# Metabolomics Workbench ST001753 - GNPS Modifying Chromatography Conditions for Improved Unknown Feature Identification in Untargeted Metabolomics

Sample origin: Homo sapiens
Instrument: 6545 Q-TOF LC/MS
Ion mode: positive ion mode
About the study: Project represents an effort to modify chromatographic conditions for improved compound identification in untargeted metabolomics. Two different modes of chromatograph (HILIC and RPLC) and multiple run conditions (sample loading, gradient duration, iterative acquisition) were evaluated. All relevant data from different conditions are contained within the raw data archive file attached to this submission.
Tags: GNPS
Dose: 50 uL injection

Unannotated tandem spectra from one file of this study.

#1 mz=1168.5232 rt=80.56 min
# Mass, RA (%)
584.2585, 100
583.2543, 92
1168.5186, 26
870.3879, 11
585.2633, 7
869.3849, 5

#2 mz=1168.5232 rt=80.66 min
# Mass, RA (%)
584.2574, 100
583.2542, 98
1168.5176, 27
870.3884, 15
585.2628, 8
869.3836, 5

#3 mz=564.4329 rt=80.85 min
# Mass, RA (%)
564.4316, 100
340.2539, 73
339.2506, 58
247.1663, 6
248.1701, 6
341.2562, 3

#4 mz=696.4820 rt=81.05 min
# Mass, RA (%)
184.0727, 100
664.4523, 82
665.4578, 11

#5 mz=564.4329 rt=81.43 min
# Mass, RA (%)
564.4311, 100
340.2534, 72
339.2502, 57
341.2565, 3
247.1664, 2

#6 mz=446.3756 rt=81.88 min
# Mass, RA (%)
428.3710, 100
165.0980, 15
429.3755, 13
164.0901, 9

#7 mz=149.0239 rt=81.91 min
# Mass, RA (%)
65.0568, 100
93.0534, 53
121.0497, 27

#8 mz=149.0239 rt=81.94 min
# Mass, RA (%)
65.0566, 100
93.0532, 54
121.0493, 33

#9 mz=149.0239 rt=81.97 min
# Mass, RA (%)
65.0567, 100
93.0532, 55
121.0494, 33

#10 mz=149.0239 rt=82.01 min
# Mass, RA (%)
65.0566, 100
93.0533, 56
121.0493, 34

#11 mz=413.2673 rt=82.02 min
# Mass, RA (%)
301.1634, 100
189.0378, 26
171.0275, 15
302.1658, 5

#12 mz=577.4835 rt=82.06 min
# Mass, RA (%)
165.1487, 100
147.1374, 87
559.4863, 42
83.1038, 42
97.1201, 38
263.2584, 38
279.2530, 35
81.0879, 34
123.1368, 33
245.2476, 29
111.1362, 25
69.0871, 24
95.1044, 23
183.1591, 20
121.1213, 17
109.1208, 17
211.1548, 15
57.0865, 15
541.4763, 14
104.1264, 12
139.1322, 10
119.1053, 10
184.0946, 10
107.1047, 9
179.1649, 9
105.0890, 9
349.3665, 9
133.1211, 8
67.0718, 8
161.1525, 8
55.0703, 8
149.1532, 8
125.1529, 8
163.1686, 8
175.1693, 7
135.1375, 7

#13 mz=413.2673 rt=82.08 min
# Mass, RA (%)
301.1638, 100
189.0379, 30
171.0275, 17
302.1691, 8
395.3521, 5
109.1204, 4
119.1062, 4
395.3812, 3

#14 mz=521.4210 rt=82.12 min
# Mass, RA (%)
503.4112, 100
184.0771, 70
467.3916, 42
485.4005, 41
405.3749, 39
521.4203, 30
81.0730, 30
95.0892, 27
104.1112, 27
97.1048, 21
391.3609, 20
109.1051, 20
83.0892, 20
239.1691, 16
57.0736, 15
69.0734, 15
99.0471, 15
111.0477, 15
67.0579, 13
293.2518, 13
279.2345, 13
179.1466, 13
461.4025, 12
457.4056, 12
223.1734, 12
147.1213, 11
347.2990, 11
111.1208, 11
123.1204, 11
145.1047, 10
185.0792, 10
468.3923, 10
449.3824, 10
137.1363, 9
99.0847, 9
307.2656, 9

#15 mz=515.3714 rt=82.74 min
# Mass, RA (%)
247.1669, 100
265.1775, 60
273.1826, 54
291.1922, 20
515.3716, 10

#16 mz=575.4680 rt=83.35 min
# Mass, RA (%)
575.4623, 100
557.4561, 93
279.2318, 66
185.1169, 32
95.0851, 31
81.0697, 30
403.3559, 25
139.1112, 24
461.3624, 22
539.4442, 19
463.3407, 19
109.1004, 16
83.0854, 14
67.0544, 14
121.1003, 13
123.1160, 12
389.3405, 11
558.4590, 11
305.2471, 11
277.2143, 10
195.1367, 10
521.4340, 10
373.3461, 10
171.1015, 10
97.1011, 10
137.1320, 9
261.2219, 8
151.1473, 8
125.0951, 8
69.0692, 8
155.1056, 8
111.1168, 7
149.0957, 7
107.0853, 7
161.1317, 7
149.1322, 7

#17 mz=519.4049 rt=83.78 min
# Mass, RA (%)
239.1615, 100
519.4008, 19
303.2298, 17
184.0724, 5
240.1643, 5

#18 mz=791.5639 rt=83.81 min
# Mass, RA (%)
791.5622, 100
184.0734, 87
185.0766, 15
773.5492, 7
651.4414, 5
691.4746, 5

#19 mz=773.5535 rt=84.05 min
# Mass, RA (%)
755.5391, 100
184.0733, 92
185.0765, 15
756.5402, 10
773.5515, 5

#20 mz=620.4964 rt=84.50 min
# Mass, RA (%)
620.4947, 100
340.2536, 10
339.2497, 10
46.0653, 2
184.0717, 1

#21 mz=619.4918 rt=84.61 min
# Mass, RA (%)
619.4911, 100
339.2505, 15
340.2545, 1
46.0654, 1

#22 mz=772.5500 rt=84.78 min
# Mass, RA (%)
184.0733, 100
754.5372, 87
755.5400, 14
772.5451, 7

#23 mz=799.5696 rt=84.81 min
# Mass, RA (%)
781.5565, 100
184.0735, 85
185.0768, 12
782.5598, 10
799.5663, 6

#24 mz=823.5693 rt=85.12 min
# Mass, RA (%)
805.5566, 100
184.0733, 82
185.0765, 12
806.5597, 11
823.5638, 6

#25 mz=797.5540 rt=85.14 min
# Mass, RA (%)
184.0737, 100
779.5424, 94
780.5491, 16
185.0766, 12
797.5513, 10

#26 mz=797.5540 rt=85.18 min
# Mass, RA (%)
184.0736, 100
779.5422, 94
780.5500, 20
797.5511, 17
185.0764, 14

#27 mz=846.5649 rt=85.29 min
# Mass, RA (%)
184.0733, 100
828.5532, 78
846.5621, 20
829.5566, 14

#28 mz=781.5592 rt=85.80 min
# Mass, RA (%)
184.0731, 100
781.5559, 77
185.0763, 14
86.0965, 3

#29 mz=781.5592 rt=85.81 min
# Mass, RA (%)
184.0732, 100
781.5551, 75
185.0764, 15

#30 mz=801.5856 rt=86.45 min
# Mass, RA (%)
783.5735, 100
184.0737, 79
185.0767, 11
784.5748, 8
801.5817, 4

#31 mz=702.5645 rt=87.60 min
# Mass, RA (%)
184.0738, 100
185.0771, 15
702.5621, 11

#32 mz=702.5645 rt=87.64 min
# Mass, RA (%)
184.0738, 100
185.0769, 14
702.5629, 11

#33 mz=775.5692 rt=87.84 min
# Mass, RA (%)
184.0736, 100
775.5681, 84
185.0768, 16

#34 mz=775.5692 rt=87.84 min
# Mass, RA (%)
184.0737, 100
775.5679, 83
185.0765, 15

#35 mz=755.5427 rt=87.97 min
# Mass, RA (%)
184.0732, 100
755.5400, 53
185.0765, 13

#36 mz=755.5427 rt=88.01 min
# Mass, RA (%)
184.0736, 100
755.5408, 59
185.0767, 16

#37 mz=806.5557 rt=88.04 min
# Mass, RA (%)
184.0728, 100
661.4659, 46
806.5559, 15
662.4672, 7
59.0730, 5
550.3475, 5
537.3402, 4
621.4328, 4
222.0891, 3
660.4553, 3
185.0778, 3

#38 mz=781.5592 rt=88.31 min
# Mass, RA (%)
184.0737, 100
781.5582, 69
185.0768, 13

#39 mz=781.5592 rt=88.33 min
# Mass, RA (%)
184.0737, 100
781.5584, 69
185.0768, 13

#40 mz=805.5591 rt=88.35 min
# Mass, RA (%)
184.0736, 100
805.5568, 73
185.0765, 15
